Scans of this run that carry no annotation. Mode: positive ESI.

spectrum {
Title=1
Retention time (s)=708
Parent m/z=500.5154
#m/z	relative abundance
497.571	100
500.513	85
498.577	24
125.131	19
268.315	18
333.160	17
305.190	16
196.138	16
495.141	16
436.510	15
271.314	15
389.096	15
498.508	15
124.085	14
247.802	14
300.297	14
452.531	14
123.124	13
158.975	13
269.293	13
484.368	13
340.365	12
398.222	12
484.490	12
361.260	12
237.106	12
315.192	12
268.292	11
460.422	11
455.411	11
458.151	11
496.560	11
330.102	10
443.310	10
485.492	10
191.184	10
}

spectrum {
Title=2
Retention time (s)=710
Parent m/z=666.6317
#m/z	relative abundance
264.266	100
252.267	29
282.279	28
265.274	20
630.607	14
175.000	12
495.586	12
283.706	12
312.302	11
292.297	10
495.561	10
143.083	10
179.107	10
363.243	10
466.564	10
336.223	10
311.190	10
247.728	9
123.111	9
242.744	9
339.380	9
377.157	9
396.386	9
539.604	9
247.243	8
327.216	8
383.160	8
485.363	8
663.710	8
664.610	8
494.559	8
648.618	8
175.033	8
496.563	8
602.533	8
293.203	8
}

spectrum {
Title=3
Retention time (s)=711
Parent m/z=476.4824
#m/z	relative abundance
476.484	100
110.073	11
127.150	11
139.084	10
438.676	10
461.796	10
443.071	9
235.159	8
357.694	8
302.190	8
408.396	8
457.449	8
148.985	8
238.257	8
301.306	8
195.092	7
285.163	7
236.197	7
124.093	7
474.310	7
332.909	7
430.383	7
460.503	7
440.785	7
273.059	6
474.808	6
165.163	6
369.183	6
297.111	6
417.050	6
410.866	5
474.470	5
}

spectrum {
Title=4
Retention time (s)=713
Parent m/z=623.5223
#m/z	relative abundance
623.522	100
620.525	14
353.159	12
286.910	12
284.270	12
351.305	11
147.997	11
352.367	10
105.068	10
310.357	10
256.240	10
591.883	10
115.080	9
147.113	9
133.090	9
124.084	9
253.282	9
311.303	9
458.137	9
522.575	9
578.156	9
188.111	9
306.273	9
377.239	8
621.569	8
620.594	8
162.993	8
238.110	8
279.142	8
282.285	8
285.807	8
164.120	8
264.281	8
600.254	8
387.336	8
621.383	8
}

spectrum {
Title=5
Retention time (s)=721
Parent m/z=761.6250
#m/z	relative abundance
494.574	100
184.074	90
495.569	63
761.624	36
759.583	26
174.149	17
185.072	15
124.088	14
522.033	14
111.117	14
759.691	14
186.079	13
581.535	13
376.408	12
237.112	12
701.613	12
481.543	12
97.088	12
307.215	12
574.486	11
125.072	11
283.271	11
563.543	11
690.629	11
759.813	11
419.345	11
447.401	11
494.444	11
512.566	11
691.606	11
699.603	11
255.992	10
466.535	10
185.986	10
379.093	10
231.051	10
}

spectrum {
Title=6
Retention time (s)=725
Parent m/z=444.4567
#m/z	relative abundance
444.455	100
163.090	9
336.407	8
150.001	7
374.238	7
207.098	7
387.258	7
331.217	6
260.142	6
341.843	6
397.269	6
301.250	6
176.064	6
423.141	6
205.049	5
389.256	5
123.048	5
442.410	5
209.183	5
369.198	5
405.389	4
442.891	3
303.099	3
}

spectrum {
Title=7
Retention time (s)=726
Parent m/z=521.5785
#m/z	relative abundance
521.574	100
282.318	34
268.299	27
506.572	26
254.284	18
436.486	17
256.265	15
264.267	15
519.425	14
518.524	11
124.097	11
503.990	11
507.555	10
155.019	10
270.287	10
282.280	10
221.743	9
111.110	9
177.158	9
340.884	9
518.571	9
240.265	9
519.349	9
158.966	9
266.293	9
300.316	8
315.191	8
289.208	8
332.332	8
299.345	8
363.218	8
462.518	8
473.358	8
226.256	8
272.317	8
441.804	8
}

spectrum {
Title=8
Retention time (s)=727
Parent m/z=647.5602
#m/z	relative abundance
647.559	100
645.541	63
588.534	44
587.522	39
645.501	38
264.268	35
282.319	25
520.586	23
585.502	22
588.586	22
494.571	21
124.085	21
589.552	20
586.532	18
283.276	17
370.292	17
186.121	15
572.571	15
265.273	15
589.536	15
644.682	14
203.094	14
149.958	13
252.268	13
158.123	13
326.309	12
348.695	12
220.768	12
241.219	12
282.275	12
495.464	12
537.329	12
101.062	12
333.323	12
170.185	11
256.262	11
}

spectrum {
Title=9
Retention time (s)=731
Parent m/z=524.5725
#m/z	relative abundance
524.570	100
522.562	61
282.314	29
254.281	21
521.570	17
255.282	15
268.296	13
506.555	13
286.311	11
272.289	11
507.564	11
424.308	9
492.552	9
408.276	9
508.525	9
208.168	8
457.424	7
283.313	7
382.408	7
137.135	7
366.405	7
312.326	7
368.313	7
430.336	7
125.137	6
254.239	6
284.293	6
387.278	6
508.555	6
226.249	6
221.005	6
269.100	6
223.149	6
335.224	6
284.328	6
97.102	6
}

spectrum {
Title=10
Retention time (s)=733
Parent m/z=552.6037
#m/z	relative abundance
254.281	100
550.629	80
282.316	78
494.567	71
492.554	56
550.582	38
283.319	35
510.564	34
493.554	31
270.316	29
285.296	29
271.281	28
256.257	28
283.286	27
228.227	23
282.275	22
495.575	22
268.302	22
153.028	20
506.557	20
264.258	20
311.326	19
166.089	19
191.122	19
301.167	19
269.300	19
511.579	19
284.139	18
284.325	18
215.130	18
98.060	18
123.109	18
483.531	18
287.163	18
399.328	18
532.547	17
}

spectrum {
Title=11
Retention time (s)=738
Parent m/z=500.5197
#m/z	relative abundance
497.573	100
500.520	72
498.581	29
347.849	15
205.015	13
201.168	13
189.855	13
141.157	12
394.481	12
479.522	12
245.292	11
496.711	11
169.103	11
251.179	11
263.158	11
374.303	11
496.831	11
349.251	10
166.094	10
420.398	10
439.279	10
240.271	10
112.114	10
305.245	10
385.297	10
255.282	10
245.121	9
497.305	9
98.071	9
269.275	9
316.986	9
158.956	9
498.483	9
114.122	9
256.723	9
309.318	9
}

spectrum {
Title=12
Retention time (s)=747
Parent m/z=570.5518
#m/z	relative abundance
311.297	100
265.271	21
568.571	18
311.342	15
552.563	15
401.306	13
478.554	12
511.566	11
312.299	11
499.499	11
137.092	11
252.272	11
264.314	10
282.306	10
521.572	10
198.225	9
124.087	9
141.167	9
427.356	9
283.260	9
369.127	9
227.196	8
255.283	8
266.260	8
269.315	8
479.538	8
143.148	8
270.276	7
283.320	7
414.482	7
535.543	7
259.172	7
328.323	7
512.578	7
538.567	7
206.899	7
}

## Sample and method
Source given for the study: Pseudomonas aeruginosa group
Acquired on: maXis
Setting: pH 5
Material: sputum culture in artificial CF medium
Health: cystic fibrosis
Title: WinCF pH Experiments
Accession: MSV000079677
